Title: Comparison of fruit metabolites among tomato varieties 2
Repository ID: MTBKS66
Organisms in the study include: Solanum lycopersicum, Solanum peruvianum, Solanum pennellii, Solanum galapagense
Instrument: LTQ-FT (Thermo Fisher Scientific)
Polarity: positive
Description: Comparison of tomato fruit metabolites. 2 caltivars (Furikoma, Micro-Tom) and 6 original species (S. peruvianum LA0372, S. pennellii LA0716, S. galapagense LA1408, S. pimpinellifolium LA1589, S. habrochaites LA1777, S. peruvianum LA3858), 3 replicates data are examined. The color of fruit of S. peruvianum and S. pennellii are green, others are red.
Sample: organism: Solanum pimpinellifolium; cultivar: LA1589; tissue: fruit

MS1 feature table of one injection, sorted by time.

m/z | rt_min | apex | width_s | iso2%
1118.685 | 46.87 | 5.9e3 | 39 | -
382.030 | 46.90 | 1.6e4 | 77 | -
810.381 | 46.90 | 5.9e3 | 14 | -
381.036 | 46.93 | 2.6e4 | 42 | -
785.594 | 46.93 | 1.0e4 | 10 | -
1103.710 | 46.93 | 1.0e4 | 30 | -
611.277 | 46.93 | 6.0e3 | 31 | -
842.567 | 46.96 | 9.4e3 | 12 | -
236.184 | 46.98 | 8.9e4 | 14 | -
403.234 | 46.98 | 2.3e4 | 8 | -
345.282 | 46.98 | 1.3e4 | 20 | -
378.020 | 46.98 | 5.8e3 | 19 | -
863.522 | 47.01 | 7.8e3 | 12 | -
858.560 | 47.04 | 3.6e4 | 12 | -
378.048 | 47.07 | 8.5e3 | 15 | -
782.590 | 47.07 | 5.7e3 | 19 | -
1101.661 | 47.10 | 6.7e3 | 10 | -
1141.663 | 47.13 | 2.1e4 | 128 | -
540.604 | 47.13 | 1.3e4 | 17 | -
726.361 | 47.15 | 1.6e4 | 15 | -
846.553 | 47.15 | 1.3e4 | 31 | -
818.917 | 47.15 | 9.3e3 | 17 | -
742.497 | 47.15 | 4.6e3 | 13 | -
376.023 | 47.18 | 5.3e3 | 17 | -
377.042 | 47.21 | 8.8e4 | 37 | -
482.326 | 47.21 | 3.5e4 | 17 | -
540.621 | 47.21 | 6.3e3 | 25 | -
415.449 | 47.24 | 7.5e3 | 7 | -
482.318 | 47.24 | 7.4e3 | 12 | -
702.539 | 47.29 | 7.9e3 | 10 | -
235.175 | 47.29 | 6.1e3 | 20 | -
1120.740 | 47.35 | 7.8e3 | 10 | -
756.538 | 47.35 | 6.2e3 | 10 | -
740.550 | 47.38 | 9.8e3 | 57 | -
609.310 | 47.38 | 6.2e3 | 13 | -
742.533 | 47.40 | 4.9e4 | 82 | -
1103.707 | 47.40 | 1.5e4 | 17 | -
236.184 | 47.43 | 9.3e4 | 29 | -
858.559 | 47.43 | 1.3e4 | 7 | -
377.047 | 47.43 | 6.7e3 | 15 | -
541.275 | 47.43 | 5.4e3 | 18 | -
743.534 | 47.49 | 1.1e4 | 12 | -
1140.619 | 47.49 | 8.3e3 | 33 | -
377.042 | 47.52 | 9.0e4 | 20 | -
1140.661 | 47.52 | 5.3e4 | 596 | -
308.001 | 47.52 | 3.1e4 | 20 | -
309.998 | 47.52 | 2.4e4 | 38 | -
863.553 | 47.52 | 2.1e4 | 33 | -
699.562 | 47.52 | 1.6e4 | 30 | -
540.604 | 47.52 | 1.5e4 | 35 | -
846.553 | 47.52 | 1.3e4 | 43 | -
599.411 | 47.52 | 1.3e4 | 35 | -
810.382 | 47.52 | 1.2e4 | 27 | -
818.416 | 47.52 | 1.2e4 | 39 | -
698.486 | 47.52 | 9.0e3 | 15 | -
1118.687 | 47.52 | 4.9e3 | 20 | -
740.507 | 47.54 | 4.9e4 | 104 | -
236.178 | 47.57 | 6.1e3 | 12 | -
698.560 | 47.60 | 3.1e4 | 28 | -
811.402 | 47.60 | 8.8e3 | 42 | -
862.550 | 47.65 | 4.1e4 | 64 | -
1101.661 | 47.65 | 6.6e3 | 57 | -
810.899 | 47.74 | 1.9e4 | 152 | -
840.551 | 47.74 | 1.4e4 | 12 | -
469.347 | 47.74 | 7.7e3 | 48 | -
376.023 | 47.74 | 6.9e3 | 22 | -
496.437 | 47.76 | 3.0e4 | 13 | -
615.406 | 47.76 | 1.2e4 | 25 | -
479.403 | 47.76 | 1.0e4 | 12 | -
501.384 | 47.76 | 7.0e3 | 13 | -
740.569 | 47.76 | 6.5e3 | 15 | -
479.411 | 47.79 | 5.9e4 | 12 | -
501.394 | 47.79 | 4.5e4 | 10 | -
517.367 | 47.79 | 1.7e4 | 12 | -
741.546 | 47.79 | 7.8e3 | 14 | -
510.453 | 47.82 | 1.3e4 | 12 | -
235.186 | 47.82 | 7.6e3 | 20 | -
811.402 | 47.91 | 7.3e3 | 12 | -
860.578 | 47.96 | 4.0e4 | 10 | -
541.616 | 47.96 | 8.8e3 | 12 | -
784.570 | 47.96 | 6.1e3 | 10 | -
810.437 | 47.96 | 4.6e3 | 15 | -
236.178 | 47.99 | 8.6e3 | 12 | -
702.541 | 47.99 | 7.9e3 | 8 | -
382.030 | 48.04 | 1.5e4 | 33 | -
740.463 | 48.04 | 4.7e3 | 18 | -
540.939 | 48.10 | 1.2e4 | 35 | -
609.241 | 48.10 | 6.4e3 | 20 | -
249.206 | 48.13 | 1.5e4 | 56 | -
1103.707 | 48.13 | 1.2e4 | 67 | -
816.660 | 48.13 | 8.6e3 | 20 | -
236.184 | 48.16 | 9.1e4 | 8 | -
786.497 | 48.21 | 2.2e4 | 17 | -
810.884 | 48.21 | 7.1e3 | 28 | -
1126.693 | 48.21 | 6.4e3 | 12 | -
823.526 | 48.24 | 1.8e4 | 13 | -
1254.541 | 48.24 | 8.4e3 | 13 | -
741.436 | 48.24 | 6.0e3 | 15 | -
840.550 | 48.29 | 1.4e4 | 10 | -
1118.687 | 48.29 | 6.1e3 | 23 | -
1123.751 | 48.29 | 5.7e3 | 25 | -
844.581 | 48.35 | 1.4e4 | 10 | -
236.184 | 48.38 | 9.2e4 | 10 | -
818.415 | 48.38 | 1.4e4 | 79 | -
1140.617 | 48.38 | 1.0e4 | 22 | -
810.437 | 48.38 | 8.2e3 | 24 | -
611.277 | 48.38 | 7.4e3 | 15 | -
858.561 | 48.43 | 1.6e4 | 15 | -
740.539 | 48.43 | 1.2e4 | 17 | -
782.552 | 48.43 | 7.9e3 | 37 | -
702.539 | 48.49 | 9.5e3 | 14 | -
311.995 | 48.52 | 9.8e3 | 42 | -
1101.661 | 48.52 | 8.2e3 | 12 | -
816.657 | 48.55 | 1.0e4 | 37 | -
377.042 | 48.58 | 8.5e4 | 62 | -
610.263 | 48.60 | 9.7e3 | 9 | -
553.598 | 48.60 | 7.7e3 | 9 | -
377.043 | 48.63 | 7.5e4 | 7 | -
381.036 | 48.63 | 2.5e4 | 37 | -
376.050 | 48.63 | 6.3e3 | 39 | -
309.998 | 48.69 | 1.9e4 | 15 | -
746.565 | 48.72 | 1.1e4 | 20 | -
1126.691 | 48.72 | 1.0e4 | 25 | -
382.030 | 48.75 | 1.7e4 | 44 | -
658.511 | 48.75 | 1.4e4 | 17 | -
1495.768 | 48.75 | 1.2e4 | 39 | -
235.175 | 48.75 | 5.0e3 | 17 | -
376.024 | 48.75 | 5.0e3 | 29 | -
381.036 | 48.77 | 2.5e4 | 17 | -
309.998 | 48.77 | 2.4e4 | 32 | -
757.561 | 48.80 | 9.4e3 | 74 | -
469.347 | 48.80 | 7.6e3 | 41 | -
352.321 | 48.83 | 8.0e3 | 10 | -
541.616 | 48.86 | 1.3e4 | 14 | -
236.178 | 48.86 | 6.5e3 | 24 | -
810.599 | 48.86 | 5.0e3 | 12 | -
377.033 | 48.86 | 4.4e3 | 14 | -
739.494 | 48.91 | 1.1e4 | 17 | -
818.918 | 48.91 | 8.5e3 | 7 | -
1101.656 | 48.94 | 7.6e3 | 20 | -
469.347 | 48.97 | 5.6e3 | 42 | -
309.998 | 49.00 | 1.9e4 | 10 | -
382.030 | 49.03 | 1.6e4 | 19 | -
249.206 | 49.03 | 1.6e4 | 89 | -
1006.638 | 49.03 | 1.0e4 | 20 | -
379.039 | 49.11 | 8.2e4 | 24 | -
266.233 | 49.11 | 1.8e4 | 81 | -
380.037 | 49.11 | 7.5e3 | 24 | -
377.042 | 49.17 | 8.5e4 | 49 | -
1254.541 | 49.20 | 1.3e4 | 52 | -
811.401 | 49.20 | 8.1e3 | 51 | -
758.553 | 49.20 | 7.1e3 | 40 | -
611.277 | 49.20 | 7.0e3 | 24 | -
1126.692 | 49.22 | 7.8e3 | 13 | -
782.551 | 49.25 | 7.9e3 | 63 | -
738.492 | 49.28 | 3.3e4 | 80 | -
818.917 | 49.28 | 9.5e3 | 30 | -
381.036 | 49.31 | 2.9e4 | 22 | -
309.998 | 49.31 | 2.5e4 | 64 | -
607.266 | 49.31 | 2.4e4 | 141 | -
738.523 | 49.31 | 1.7e4 | 61 | -
382.030 | 49.31 | 1.5e4 | 23 | -
1253.534 | 49.34 | 1.7e4 | 20 | -
526.432 | 49.34 | 1.7e4 | 20 | -
352.321 | 49.36 | 1.8e4 | 18 | -
614.486 | 49.36 | 1.6e4 | 42 | -
541.616 | 49.36 | 1.1e4 | 25 | -
658.510 | 49.36 | 1.1e4 | 30 | -
236.177 | 49.36 | 7.5e3 | 18 | -
842.565 | 49.39 | 4.8e4 | 12 | -
609.291 | 49.39 | 3.1e4 | 22 | -
807.527 | 49.39 | 2.6e4 | 12 | -
863.495 | 49.39 | 1.9e4 | 12 | -
707.438 | 49.39 | 1.6e4 | 8 | -
810.435 | 49.39 | 1.2e4 | 18 | -
1495.770 | 49.39 | 1.2e4 | 22 | -
784.557 | 49.39 | 7.0e3 | 13 | -
376.051 | 49.39 | 4.9e3 | 17 | -
847.520 | 49.42 | 2.0e4 | 10 | -
541.274 | 49.42 | 7.0e3 | 51 | -
540.622 | 49.42 | 6.5e3 | 22 | -
308.001 | 49.45 | 3.0e4 | 113 | -
1006.634 | 49.45 | 1.3e4 | 12 | -
236.187 | 49.45 | 7.6e3 | 18 | -
740.498 | 49.48 | 5.6e3 | 8 | -
1103.705 | 49.50 | 9.5e3 | 30 | -
810.884 | 49.50 | 9.0e3 | 24 | -
541.282 | 49.53 | 2.6e4 | 125 | -
482.405 | 49.53 | 1.2e4 | 10 | -
609.240 | 49.56 | 7.4e3 | 42 | -
739.528 | 49.56 | 5.8e3 | 10 | -
609.292 | 49.59 | 3.2e4 | 24 | -
336.326 | 49.59 | 1.6e4 | 7 | -
818.415 | 49.59 | 8.8e3 | 19 | -
609.311 | 49.59 | 7.1e3 | 101 | -
308.001 | 49.64 | 2.3e4 | 15 | -
540.604 | 49.67 | 1.6e4 | 44 | -
962.615 | 49.70 | 1.1e4 | 10 | -
311.995 | 49.70 | 8.9e3 | 17 | -
738.535 | 49.70 | 6.1e3 | 24 | -
379.039 | 49.73 | 8.5e4 | 36 | -
336.327 | 49.73 | 3.8e4 | 14 | -
811.401 | 49.73 | 7.7e3 | 68 | -
381.036 | 49.76 | 2.7e4 | 30 | -
438.380 | 49.76 | 1.3e4 | 19 | -
143.060 | 49.76 | 8.5e3 | 20 | -
570.459 | 49.81 | 2.2e4 | 32 | -
1126.691 | 49.81 | 9.2e3 | 8 | -
308.001 | 49.84 | 2.9e4 | 30 | -
382.030 | 49.84 | 1.8e4 | 43 | -
540.938 | 49.84 | 1.7e4 | 7 | -
1139.614 | 49.84 | 1.2e4 | 24 | -
1123.716 | 49.84 | 8.5e3 | 19 | -
1120.731 | 49.84 | 8.1e3 | 17 | -
271.188 | 49.84 | 7.7e3 | 26 | -
235.175 | 49.87 | 5.2e3 | 24 | -
381.036 | 49.93 | 2.5e4 | 7 | -
394.353 | 49.93 | 1.3e4 | 17 | -
840.550 | 49.93 | 1.2e4 | 21 | -
359.754 | 49.93 | 1.1e4 | 10 | -
791.532 | 49.96 | 1.6e4 | 10 | -
380.037 | 49.96 | 1.1e4 | 41 | -
376.049 | 49.96 | 6.9e3 | 8 | -
784.570 | 49.96 | 5.7e3 | 20 | -
236.177 | 49.98 | 6.0e3 | 23 | -
394.332 | 50.10 | 6.5e3 | 16 | -
540.622 | 50.13 | 6.9e3 | 12 | -
438.380 | 50.16 | 1.1e4 | 42 | -
611.274 | 50.16 | 5.7e3 | 20 | -
143.060 | 50.16 | 5.6e3 | 14 | -
309.998 | 50.19 | 2.2e4 | 11 | -
1125.646 | 50.19 | 6.7e3 | 23 | -
391.285 | 50.25 | 2.3e4 | 23 | -
1140.620 | 50.25 | 5.2e3 | 13 | -
482.406 | 50.28 | 1.3e4 | 25 | -
999.565 | 50.28 | 8.6e3 | 22 | -
760.514 | 50.28 | 6.4e3 | 18 | -
698.486 | 50.34 | 1.0e4 | 37 | -
1118.688 | 50.34 | 8.0e3 | 28 | -
758.538 | 50.34 | 5.4e3 | 14 | -
379.039 | 50.37 | 8.2e4 | 32 | -
391.285 | 50.37 | 2.2e4 | 16 | -
1254.540 | 50.37 | 1.3e4 | 58 | -
609.291 | 50.40 | 3.3e4 | 7 | -
266.233 | 50.40 | 1.6e4 | 15 | -
758.554 | 50.40 | 6.1e3 | 34 | -
429.373 | 50.43 | 1.3e4 | 40 | -
236.184 | 50.46 | 9.4e4 | 7 | -
376.023 | 50.46 | 8.2e3 | 20 | -
376.087 | 50.46 | 5.1e3 | 18 | -
382.030 | 50.49 | 1.7e4 | 59 | -
540.597 | 50.49 | 5.2e3 | 15 | -
1102.662 | 50.52 | 5.4e3 | 11 | -
415.198 | 50.58 | 9.3e3 | 17 | -
381.036 | 50.61 | 2.7e4 | 91 | -
359.747 | 50.61 | 1.1e4 | 22 | -
1125.648 | 50.61 | 7.9e3 | 24 | -
309.998 | 50.64 | 2.4e4 | 19 | -
1253.539 | 50.64 | 1.6e4 | 24 | -
818.414 | 50.64 | 1.3e4 | 33 | -
766.527 | 50.64 | 1.3e4 | 22 | -
540.603 | 50.68 | 9.8e3 | 43 | -
394.354 | 50.71 | 8.3e3 | 13 | -
810.436 | 50.74 | 8.8e3 | 42 | -
143.060 | 50.74 | 7.5e3 | 30 | -
266.233 | 50.77 | 1.5e4 | 73 | -
1254.541 | 50.77 | 1.3e4 | 17 | -
758.553 | 50.77 | 9.1e3 | 46 | -
1101.661 | 50.77 | 8.5e3 | 70 | -
309.998 | 50.80 | 2.5e4 | 39 | -
782.520 | 50.80 | 8.4e3 | 39 | -
1140.618 | 50.86 | 7.0e3 | 16 | -
553.262 | 50.89 | 1.1e4 | 50 | -
235.174 | 50.89 | 6.2e3 | 44 | -
352.321 | 50.93 | 3.7e4 | 11 | -
609.308 | 50.93 | 8.1e3 | 42 | -
236.178 | 50.93 | 7.2e3 | 13 | -
610.213 | 50.96 | 5.3e3 | 22 | -
611.277 | 50.96 | 5.1e3 | 18 | -
1118.687 | 50.96 | 4.9e3 | 13 | -
352.321 | 51.05 | 6.5e4 | 16 | -
960.597 | 51.10 | 2.7e4 | 20 | -
308.001 | 51.10 | 2.7e4 | 72 | -
608.393 | 51.10 | 1.2e4 | 28 | -
235.175 | 51.10 | 8.6e3 | 28 | -
235.185 | 51.10 | 6.9e3 | 40 | -
540.604 | 51.13 | 1.5e4 | 27 | -
740.525 | 51.13 | 1.2e4 | 56 | -
469.348 | 51.13 | 9.1e3 | 22 | -
698.486 | 51.13 | 8.1e3 | 43 | -
352.317 | 51.13 | 7.6e3 | 18 | -
807.528 | 51.17 | 1.5e4 | 11 | -
824.555 | 51.20 | 1.4e4 | 11 | -
541.615 | 51.20 | 1.3e4 | 48 | -
812.422 | 51.20 | 1.0e4 | 28 | -
377.033 | 51.20 | 6.0e3 | 11 | -
1103.706 | 51.23 | 9.9e3 | 91 | -
971.597 | 51.26 | 9.9e3 | 11 | -
716.515 | 51.26 | 4.9e3 | 22 | -
608.268 | 51.29 | 7.3e3 | 19 | -
359.745 | 51.32 | 1.0e4 | 17 | -
539.612 | 51.32 | 9.9e3 | 21 | -
714.509 | 51.35 | 5.9e4 | 89 | -
717.572 | 51.35 | 1.3e4 | 37 | -
811.401 | 51.35 | 1.0e4 | 28 | -
376.023 | 51.35 | 5.7e3 | 22 | -
236.188 | 51.35 | 5.2e3 | 28 | -
377.042 | 51.38 | 8.8e4 | 56 | -
309.998 | 51.38 | 2.0e4 | 21 | -
1140.614 | 51.38 | 6.1e3 | 22 | -
609.237 | 51.38 | 4.8e3 | 24 | -
714.492 | 51.42 | 8.5e3 | 74 | -
715.512 | 51.45 | 2.2e4 | 65 | -
716.569 | 51.54 | 3.0e4 | 43 | -
844.535 | 51.54 | 1.8e4 | 49 | -
770.571 | 51.54 | 1.7e4 | 83 | -
1254.541 | 51.54 | 1.3e4 | 108 | -
539.623 | 51.54 | 1.2e4 | 54 | -
611.276 | 51.54 | 6.9e3 | 28 | -
784.587 | 51.57 | 5.4e4 | 199 | -
744.555 | 51.57 | 1.5e4 | 61 | -
760.579 | 51.57 | 8.0e3 | 57 | -
610.298 | 51.57 | 6.7e3 | 59 | -
469.347 | 51.60 | 5.5e3 | 39 | -
236.177 | 51.60 | 5.3e3 | 63 | -
810.885 | 51.63 | 7.2e3 | 17 | -
810.383 | 51.79 | 8.4e3 | 37 | -
380.042 | 51.79 | 7.9e3 | 9 | -
1123.603 | 51.79 | 6.3e3 | 17 | -
541.282 | 51.82 | 2.7e4 | 61 | -
311.995 | 51.82 | 9.6e3 | 31 | -
377.042 | 51.88 | 7.7e4 | 33 | -
553.597 | 51.88 | 1.2e4 | 15 | -
380.043 | 51.88 | 7.1e3 | 15 | -
381.036 | 51.94 | 2.6e4 | 54 | -
1125.646 | 51.94 | 7.0e3 | 33 | -
810.937 | 51.94 | 5.7e3 | 20 | -
540.931 | 51.94 | 5.0e3 | 16 | -
540.604 | 51.97 | 1.2e4 | 13 | -
758.553 | 51.97 | 9.5e3 | 72 | -
812.422 | 52.00 | 8.0e3 | 16 | -
382.030 | 52.03 | 1.7e4 | 124 | -
610.300 | 52.09 | 6.6e3 | 18 | -
541.616 | 52.13 | 9.9e3 | 52 | -
810.883 | 52.13 | 6.1e3 | 16 | -
1102.664 | 52.13 | 4.7e3 | 9 | -
783.574 | 52.19 | 7.8e3 | 13 | -
553.263 | 52.22 | 1.1e4 | 31 | -
740.529 | 52.28 | 5.4e3 | 11 | -
266.233 | 52.31 | 1.2e4 | 17 | -
379.039 | 52.34 | 8.7e4 | 126 | -
740.498 | 52.34 | 1.4e4 | 20 | -
553.598 | 52.37 | 1.1e4 | 15 | -
468.421 | 52.40 | 1.7e4 | 11 | -
378.020 | 52.40 | 5.6e3 | 20 | -
794.494 | 52.43 | 2.0e4 | 13 | -
143.060 | 52.43 | 6.8e3 | 55 | -
1103.709 | 52.46 | 1.3e4 | 59 | -
1495.759 | 52.46 | 1.1e4 | 20 | -
246.659 | 52.46 | 1.0e4 | 9 | -
541.283 | 52.49 | 1.7e4 | 47 | -
309.998 | 52.52 | 2.4e4 | 23 | -
1126.692 | 52.52 | 1.3e4 | 158 | -
842.565 | 52.52 | 9.7e3 | 9 | -
810.882 | 52.52 | 8.2e3 | 11 | -
236.184 | 52.55 | 9.3e4 | 55 | -
600.419 | 52.55 | 2.0e4 | 18 | -
818.416 | 52.58 | 1.4e4 | 62 | -
311.995 | 52.58 | 1.2e4 | 65 | -
540.603 | 52.58 | 9.2e3 | 87 | -
609.241 | 52.58 | 7.2e3 | 79 | -
540.448 | 52.61 | 8.3e3 | 65 | -
377.046 | 52.64 | 5.6e3 | 7 | -
381.036 | 52.67 | 3.0e4 | 50 | -
308.001 | 52.70 | 2.6e4 | 84 | -
617.422 | 52.70 | 2.2e4 | 22 | -
982.638 | 52.70 | 1.1e4 | 20 | -
1142.664 | 52.70 | 1.1e4 | 16 | -
599.411 | 52.73 | 3.8e4 | 22 | -
1139.616 | 52.76 | 1.1e4 | 58 | -
599.399 | 52.76 | 6.4e3 | 13 | -
236.184 | 52.79 | 7.8e4 | 9 | -
539.627 | 52.79 | 1.0e4 | 23 | -
380.042 | 52.82 | 6.9e3 | 23 | -
990.639 | 52.85 | 1.6e4 | 13 | -
610.297 | 52.85 | 9.9e3 | 20 | -
584.476 | 52.85 | 6.4e3 | 18 | -
1139.694 | 52.85 | 6.1e3 | 18 | -
377.042 | 52.88 | 8.3e4 | 53 | -
600.420 | 52.88 | 1.4e4 | 14 | -
266.233 | 52.88 | 1.2e4 | 31 | -
570.828 | 52.88 | 7.6e3 | 14 | -
271.189 | 52.88 | 7.6e3 | 9 | -
235.174 | 52.88 | 5.4e3 | 30 | -
1124.720 | 52.91 | 7.7e3 | 23 | -
782.572 | 52.91 | 7.5e3 | 13 | -
540.939 | 52.91 | 7.3e3 | 36 | -
1124.608 | 52.91 | 6.4e3 | 20 | -
1125.689 | 52.97 | 4.4e4 | 209 | -
1140.619 | 53.00 | 6.8e3 | 82 | -
